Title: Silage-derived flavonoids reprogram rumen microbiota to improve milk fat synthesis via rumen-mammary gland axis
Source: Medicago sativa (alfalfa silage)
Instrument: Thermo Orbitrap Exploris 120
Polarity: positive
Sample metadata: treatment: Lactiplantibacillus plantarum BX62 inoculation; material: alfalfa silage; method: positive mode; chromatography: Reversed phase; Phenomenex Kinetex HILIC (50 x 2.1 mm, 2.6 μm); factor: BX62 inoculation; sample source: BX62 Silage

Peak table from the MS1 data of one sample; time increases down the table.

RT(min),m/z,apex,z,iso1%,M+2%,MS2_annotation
4.87,265.2522,1.4e7,1,17,-,C18H33O+
4.88,102.0911,2.5e7,-,-,-,C5H12NO+
4.88,347.2554,1.7e7,1,23,-,
4.88,667.3120,1.4e7,1,43,12,
4.88,325.2734,1.1e7,1,24,-,C20H37O3+
4.88,85.0758,1.0e7,-,-,-,
4.89,307.2626,3.7e8,1,22,2,
4.89,549.2488,2.5e8,1,39,7,
4.89,261.2209,1.7e7,1,21,-,
4.90,295.2627,8.4e7,1,20,2,
4.90,319.2628,1.3e7,1,22,-,C21H35O2+
4.92,323.2577,1.2e8,1,22,2,
4.92,345.2396,2.0e7,1,23,-,
4.92,368.3155,1.2e7,1,23,-,C22H42NO3+
4.93,324.2890,2.2e8,1,21,2,C20H38NO2+
4.93,336.3256,2.9e7,1,24,-,
4.93,259.2052,2.7e7,1,20,-,C18H27O+
4.93,393.2996,1.3e7,1,26,-,
4.93,583.4145,1.0e7,-,-,-,
4.93,352.3206,3.4e7,1,22,-,C22H42NO2+
4.95,635.2857,7.5e7,1,41,13,
4.95,381.2784,1.2e7,1,28,-,C26H37O2+
4.96,559.5190,1.1e8,1,40,9,C36H67N2O2+
4.97,280.2628,9.5e8,1,20,2,C18H34NO+
4.97,263.2365,9.7e7,1,20,2,C18H31O+
4.98,325.2732,6.3e7,1,22,2,C20H37O3+
4.98,604.5294,1.8e7,1,41,-,C38H70NO4+
4.98,347.2553,1.1e7,1,22,-,
4.98,279.2316,1.6e7,1,28,-,
4.99,609.2698,3.9e8,1,39,8,
4.99,625.2650,5.9e7,1,40,9,
4.99,245.2260,2.3e7,1,19,-,C18H29+
4.99,446.3260,1.4e7,1,27,5,C27H44NO4+
5.00,651.3169,6.6e7,1,44,9,C38H43N4O6+
5.00,606.5450,1.6e7,1,39,10,C38H72NO4+
5.00,309.2783,3.3e8,1,22,2,C20H37O2+
5.00,591.2601,2.9e7,-,-,-,
5.00,327.2890,1.7e7,1,20,-,
5.00,102.0911,1.5e7,-,-,-,C5H12NO+
5.03,593.2745,3.8e9,1,39,9,
5.03,594.2526,3.1e7,-,-,-,
5.03,615.2559,1.3e7,1,39,-,
5.04,592.2667,1.3e7,-,-,-,
5.04,1185.5428,2.1e7,1,71,27,
5.06,593.2122,2.7e7,1,47,10,
5.08,84.0805,4.4e7,-,-,-,C5H10N+
5.08,297.2783,2.6e7,1,20,2,
5.08,784.5774,1.5e7,1,41,13,C40H82NO13+
5.08,300.2891,1.4e7,1,20,-,Palmitoylethanolamide; C18H37NO2 [M+H]+
5.09,740.5509,2.6e7,1,39,11,
5.09,745.5064,1.3e7,1,36,10,
5.09,347.2939,1.1e7,1,20,-,
5.09,349.2730,1.0e7,1,22,-,C22H37O3+
5.09,359.2939,1.0e7,1,24,-,C24H39O2+
5.11,696.5244,3.0e7,1,40,13,
5.11,701.4799,1.3e7,1,43,13,
5.11,626.4825,9.7e6,1,40,-,
5.11,511.5188,3.1e7,1,36,7,
5.11,326.3047,1.5e7,1,22,-,
5.11,323.2939,1.2e7,1,22,-,
5.12,256.2628,9.9e8,1,17,1,
5.12,84.0805,4.8e7,-,-,-,C5H10N+
5.13,652.4986,3.3e7,1,38,10,
5.13,657.4537,2.2e7,1,38,10,
5.13,635.4718,1.0e7,1,36,8,
5.13,537.5345,5.5e7,1,35,7,
5.13,680.5297,1.0e7,1,45,7,C36H74NO10+
5.13,378.2992,1.0e7,1,27,-,C23H40NO3+
5.14,637.3010,5.1e7,1,44,9,
5.14,327.2885,1.1e7,1,22,-,
5.15,607.2900,1.4e9,1,41,9,
5.15,265.2521,3.6e7,1,21,3,C18H33O+
5.15,613.4271,2.6e7,1,41,8,
5.15,608.4717,2.3e7,1,45,-,
5.15,636.5034,1.2e7,1,45,10,
5.16,282.2783,2.3e9,1,20,2,
5.16,563.5501,4.6e8,1,40,8,C36H71N2O2+
5.16,247.2415,1.0e7,1,21,-,C18H31+
5.17,569.4013,1.9e7,1,34,8,
5.17,654.1884,1.4e7,1,46,49,
5.18,600.4163,1.4e7,1,57,16,
5.18,564.4466,1.4e7,1,36,-,C30H62NO8+
5.18,832.6342,1.4e7,1,53,14,C42H90NO14+
5.18,653.2959,1.3e7,1,49,10,
5.18,592.4775,1.1e7,1,48,12,
5.18,311.2939,4.5e7,1,22,2,
5.18,392.3153,4.5e7,1,27,3,FA 18:3 amide of leucine; C24H41NO3 [M+H]+
5.20,535.2688,2.7e9,1,37,7,
5.20,788.6082,2.1e7,1,42,13,
5.21,1069.5314,1.6e7,1,77,25,
5.21,744.5819,2.5e7,1,46,10,
5.22,1155.5676,1.3e7,1,75,28,
5.23,621.3056,1.8e9,1,42,9,
5.23,700.5558,3.3e7,1,41,11,
5.23,705.5103,1.1e7,1,43,9,
5.25,84.0805,4.8e7,-,-,-,
5.25,656.5295,2.7e7,1,37,8,
5.27,612.5039,2.5e7,1,35,8,
5.27,567.4191,1.4e7,-,-,-,C40H55O2+
5.27,617.4588,9.7e6,1,34,10,
5.29,551.4238,1.8e8,1,42,10,
5.29,568.4264,1.6e8,1,44,10,
5.29,683.3218,2.6e7,1,46,11,
5.29,568.4738,2.1e7,1,33,7,
5.29,426.2996,1.5e7,1,28,5,FA 18:3 amide of phenylalanine; C27H39NO3 [M+H]+
5.31,635.3217,5.7e7,1,41,9,
5.31,789.4208,2.0e7,1,51,-,
5.32,549.2851,2.0e8,1,38,8,
5.32,524.4514,1.8e7,1,30,6,C28H62NO7+
5.33,84.0805,5.3e7,-,-,-,C5H10N+
5.33,697.3373,8.9e7,1,47,13,
5.35,593.2751,1.2e8,1,38,8,
5.35,394.3310,3.0e7,1,27,3,
5.35,480.4254,1.5e7,1,31,5,C26H58NO6+
5.35,485.3806,1.0e7,1,29,-,
5.35,463.3986,9.7e6,1,28,-,C26H55O6+
5.35,508.4565,1.2e7,1,34,-,
5.36,441.3724,1.3e7,1,31,-,11-oxo-alpha-amyrin; C30H48O2 [M+H]+
5.36,284.2941,1.1e9,1,20,2,
5.36,427.3566,3.6e7,1,31,-,C29H47O2+
5.37,567.5818,8.7e7,1,38,8,
5.37,661.3379,2.4e7,1,42,-,
5.37,310.3100,8.0e7,1,22,2,
5.37,391.2839,2.9e7,1,27,-,
5.37,593.5975,1.7e7,1,39,8,
5.37,464.4305,1.2e7,1,31,-,
5.37,419.3727,1.2e7,1,29,-,
5.38,665.2963,4.7e7,1,41,10,
5.39,649.3379,2.4e7,1,46,10,
5.39,429.3727,1.4e7,1,34,5,
5.40,578.5138,1.1e7,1,32,8,
5.41,563.3008,4.3e8,1,40,9,
5.41,336.3256,3.0e7,1,23,2,
5.44,568.4265,1.3e8,1,43,9,
5.44,551.4240,8.0e7,1,43,9,
5.44,675.3532,6.5e7,1,45,10,
5.45,84.0805,5.1e7,-,-,-,C5H10N+
5.45,356.3155,1.2e7,1,23,-,C21H41NO3 [M+H]+
5.46,663.3532,6.1e7,1,44,10,
5.46,463.3777,1.3e7,1,30,5,C29H51O4+
5.47,885.5514,3.8e7,1,60,25,
5.49,370.3312,3.6e7,1,25,3,C22H44NO3+
5.49,575.5029,1.5e7,1,40,20,C37H67O4+
5.49,687.4951,1.2e7,1,45,-,C38H72O8P+
5.50,555.5136,1.7e7,1,36,8,
5.51,425.3776,1.6e7,1,35,5,
5.51,639.3327,1.4e7,1,44,11,
5.52,84.0805,5.5e7,-,-,-,
5.53,584.5034,1.7e7,1,39,8,C38H66NO3+
5.54,677.3691,1.7e7,1,47,11,
5.56,663.4527,1.8e8,1,47,11,
5.56,708.5104,2.4e7,1,47,12,
5.58,84.0805,4.4e7,-,-,-,
5.58,706.4952,2.1e7,1,46,-,
5.60,1000.7867,6.4e7,1,71,25,
5.61,338.3410,5.6e8,1,24,3,
5.61,675.6753,9.9e7,1,47,11,
5.62,312.3257,1.4e7,1,20,-,C20H42NO+
5.65,536.4372,1.1e7,1,41,10,
5.67,579.4980,2.4e7,1,38,8,
5.69,429.3723,8.4e7,-,-,-,
5.69,445.3673,5.3e7,1,32,5,C29H49O3+
5.69,430.3773,4.6e7,1,20,3,
5.69,575.5031,1.7e7,-,-,-,C37H67O4+
5.69,687.4953,1.5e7,1,41,-,C38H72O8P+
5.76,611.3644,8.3e7,1,45,10,
5.76,656.4222,1.6e7,1,44,11,
5.76,654.4068,1.2e7,1,43,-,
5.77,84.0806,6.0e7,-,-,-,
5.83,554.5141,1.8e7,1,38,8,
5.86,102.1275,1.6e7,1,7,-,C6H16N+
5.86,88.1118,1.3e7,-,-,-,C5H14N+
5.87,84.0806,7.9e7,-,-,-,C5H10N+
5.87,128.1432,1.2e7,1,8,-,C8H18N+
5.89,282.2788,7.9e7,1,20,1,
5.89,535.2703,1.1e7,1,34,8,
5.89,280.2633,1.0e7,1,20,3,C18H34NO+
5.89,74.0963,9.7e6,1,5,-,
5.89,593.2753,1.7e8,1,39,8,
5.89,88.1119,1.8e7,1,5,-,C5H14N+
5.90,316.2844,1.4e7,1,20,2,
5.96,102.0912,2.1e7,1,6,-,C5H12NO+
5.96,85.0759,9.9e6,1,4,-,
5.99,84.0806,5.1e7,-,-,-,C5H10N+
